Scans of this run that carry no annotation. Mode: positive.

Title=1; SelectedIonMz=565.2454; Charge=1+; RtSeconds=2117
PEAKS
215.044 : 420 | 241.130 : 424 | 271.149 : 1058 | 279.036 : 558 |
335.116 : 1987 | 453.083 : 754 | 509.157 : 9999

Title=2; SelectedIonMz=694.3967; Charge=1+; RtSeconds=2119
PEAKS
230.906 : 1966 | 337.313 : 2195 | 427.475 : 3997 | 437.233 : 1176 |
442.112 : 1330 | 469.860 : 3801 | 637.472 : 5317 | 638.399 : 9999 |
658.207 : 3686 | 677.597 : 1611

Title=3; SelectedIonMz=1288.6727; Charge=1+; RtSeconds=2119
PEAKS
333.909 : 786 | 409.461 : 1801 | 685.399 : 3100 | 829.461 : 1360 |
904.460 : 1063 | 1035.650 : 2964 | 1081.072 : 4880 | 1144.785 : 9999 |
1223.760 : 3072 | 1243.144 : 1653 | 1247.940 : 4944 | 1267.496 : 8511 |
1270.761 : 9031

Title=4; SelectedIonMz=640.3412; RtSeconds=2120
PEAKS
257.244 : 2055 | 319.190 : 1216 | 341.236 : 2875 | 342.415 : 2266 |
343.975 : 1233 | 357.076 : 1478 | 370.166 : 1424 | 393.237 : 3726 |
395.000 : 2959 | 434.242 : 2235 | 584.270 : 9999 | 622.462 : 3416 |
623.414 : 4628 | 625.004 : 1519

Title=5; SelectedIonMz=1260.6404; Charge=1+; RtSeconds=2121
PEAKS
357.858 : 5419 | 474.358 : 4148 | 558.414 : 866 | 678.863 : 3453 |
950.651 : 9999 | 959.538 : 6874 | 966.635 : 3411 | 974.739 : 1599 |
996.560 : 2818 | 1029.722 : 4421 | 1071.816 : 1704 | 1205.758 : 1589 |
1236.162 : 1437 | 1242.959 : 3856

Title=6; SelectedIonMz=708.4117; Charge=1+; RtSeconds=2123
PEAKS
270.102 : 4494 | 392.328 : 6765 | 440.391 : 2307 | 545.202 : 7798 |
551.142 : 2504 | 567.768 : 6414 | 621.553 : 4072 | 671.902 : 3275 |
689.603 : 9999 | 690.727 : 8247

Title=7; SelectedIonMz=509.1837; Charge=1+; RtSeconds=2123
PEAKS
223.008 : 1212 | 279.081 : 834 | 397.039 : 474 | 453.095 : 9999 |
453.717 : 348

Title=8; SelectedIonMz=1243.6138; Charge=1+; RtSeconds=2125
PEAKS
434.255 : 948 | 510.254 : 1394 | 511.216 : 666 | 565.784 : 1065 |
614.963 : 561 | 621.438 : 6581 | 622.519 : 9999 | 623.342 : 8979 |
815.234 : 715 | 961.361 : 635 | 1158.420 : 352 | 1225.848 : 1405

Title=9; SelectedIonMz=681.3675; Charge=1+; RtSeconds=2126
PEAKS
225.055 : 951 | 255.119 : 1577 | 340.148 : 1156 | 341.322 : 9999 |
367.348 : 2475 | 395.444 : 2171 | 397.192 : 1365 | 415.420 : 2108 |
419.365 : 890 | 539.672 : 1924 | 561.812 : 1272 | 621.605 : 4741 |
662.589 : 1258 | 663.615 : 1258

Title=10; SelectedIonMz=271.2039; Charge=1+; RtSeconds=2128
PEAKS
159.036 : 2352 | 213.041 : 1086 | 215.122 : 9999 | 253.294 : 399

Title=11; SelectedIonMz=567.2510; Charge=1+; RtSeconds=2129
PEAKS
242.185 : 348 | 271.157 : 576 | 279.221 : 398 | 280.153 : 375 |
281.073 : 387 | 336.341 : 1274 | 337.205 : 1229 | 377.107 : 533 |
378.129 : 715 | 379.208 : 1337 | 455.064 : 595 | 509.356 : 434 |
510.198 : 3755 | 511.199 : 9999

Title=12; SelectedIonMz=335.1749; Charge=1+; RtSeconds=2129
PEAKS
193.132 : 342 | 213.099 : 1366 | 215.134 : 815 | 222.978 : 2815 |
243.164 : 4050 | 253.266 : 584 | 271.294 : 4284 | 277.033 : 1638 |
279.084 : 9999 | 281.105 : 1028 | 283.201 : 477 | 305.175 : 575

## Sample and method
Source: Mus musculus
MS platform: LTQ Orbitrap Velos
Sample: strain: C57BL/6J; time: 6 days; material: brain cortex; extract: MPLEx chloroform/methanol, lipid phase; treatment: West Nile virus E218A mutant; method: LC-MS/MS lipidomics, positive mode, C18 150 mm
Dataset: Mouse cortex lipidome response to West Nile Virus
